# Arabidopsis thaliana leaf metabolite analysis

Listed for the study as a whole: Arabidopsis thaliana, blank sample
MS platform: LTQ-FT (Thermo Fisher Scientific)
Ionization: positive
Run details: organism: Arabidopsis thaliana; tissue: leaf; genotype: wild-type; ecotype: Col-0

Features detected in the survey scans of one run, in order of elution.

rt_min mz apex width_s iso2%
1.55 307.996 5.3e3 9 -
1.57 269.948 7.7e3 12 -
1.59 1239.541 6.1e3 7 -
1.60 609.227 3.9e3 6 -
1.62 609.256 6.9e3 9 -
1.65 311.995 2.6e4 14 -
1.65 267.952 2.0e4 8 -
1.65 1102.647 1.7e4 11 -
1.67 265.954 2.2e4 27 -
1.68 1361.760 7.2e3 12 -
1.73 307.996 5.3e3 12 -
1.76 1141.658 1.2e4 36 -
1.78 265.955 1.5e4 5 -
1.81 309.992 4.4e3 5 -
1.82 829.389 4.1e4 29 -
1.82 810.388 3.4e4 33 -
1.82 267.951 2.2e4 18 -
1.84 1123.626 1.1e4 24 -
1.91 1124.630 8.1e3 30 -
1.95 1185.646 1.0e4 9 -
1.96 812.394 6.2e3 6 -
2.01 308.004 3.5e4 5 -
2.01 609.311 6.1e3 6 -
2.10 1120.671 9.7e3 7 -
2.17 608.268 1.3e4 11 -
2.19 810.968 2.3e4 9 -
2.22 811.388 9.9e3 13 -
2.27 609.263 2.0e4 8 -
2.27 1185.648 1.9e4 6 -
2.27 1361.258 1.8e4 4 -
2.27 1141.660 1.8e4 15 -
2.27 808.406 1.7e4 29 -
2.30 570.326 1.8e4 31 -
2.33 810.862 7.2e3 10 -
2.35 612.292 5.9e3 8 -
2.35 235.181 5.7e3 10 -
2.35 224.945 5.4e3 6 -
2.36 829.891 3.0e4 23 -
2.36 265.954 2.1e4 13 -
2.36 811.391 1.0e4 12 -
2.36 1119.731 6.4e3 8 -
2.36 1102.599 4.8e3 6 -
2.38 810.889 2.7e4 21 -
2.38 269.948 6.2e3 12 -
2.38 810.372 5.0e3 8 -
2.38 834.411 4.4e3 8 -
2.40 611.289 4.2e4 15 -
2.40 625.278 8.8e3 14 -
2.40 280.006 6.5e3 10 -
2.44 609.324 4.0e3 8 -
2.45 311.995 2.2e4 14 -
2.49 309.004 8.5e3 15 -
2.52 1121.172 2.1e4 16 -
2.60 1120.671 1.4e4 23 -
2.60 626.346 1.2e4 25 -
2.62 269.948 1.1e4 14 -
2.63 309.992 4.3e3 8 -
2.65 265.955 1.5e4 4 -
2.66 267.951 2.4e4 45 -
2.66 311.995 2.1e4 4 -
2.66 625.277 8.5e3 9 -
2.68 818.914 2.6e4 49 -
2.68 1101.560 6.1e3 4 -
2.70 810.388 3.2e4 46 -
2.70 609.251 6.4e3 6 -
2.71 1126.689 9.6e3 8 -
2.73 553.931 1.5e4 19 -
2.73 821.406 7.3e3 8 -
2.73 280.006 6.1e3 9 -
2.73 810.370 5.6e3 8 -
2.74 265.954 2.6e4 9 -
2.74 267.952 1.9e4 7 -
2.74 612.290 6.5e3 6 -
2.77 1185.648 1.4e4 15 -
2.77 1360.762 1.2e4 5 -
2.77 1124.630 1.0e4 12 -
2.77 1103.650 9.5e3 9 -
2.77 810.968 7.5e3 9 -
2.79 282.003 6.1e3 8 -
2.83 830.393 1.7e4 16 -
2.83 1361.765 8.7e3 11 -
2.90 307.997 7.9e3 10 -
2.90 609.243 7.7e3 6 -
2.93 1121.172 1.7e4 31 -
2.99 810.463 1.2e4 14 -
3.04 570.828 1.3e4 49 -
3.04 1121.674 9.7e3 24 -
3.05 819.417 1.1e4 16 -
3.07 1126.688 1.0e4 5 -
3.11 222.948 5.2e3 6 -
3.13 810.873 4.6e3 6 -
3.15 680.348 5.8e3 5 -
3.15 307.996 4.9e3 11 -
3.18 265.954 2.5e4 9 -
3.19 821.407 8.1e3 12 -
3.19 1126.685 7.5e3 5 -
3.21 1118.724 1.1e4 25 -
3.21 1103.650 6.5e3 11 -
3.24 1185.652 1.1e4 25 -
3.27 265.954 1.9e4 12 -
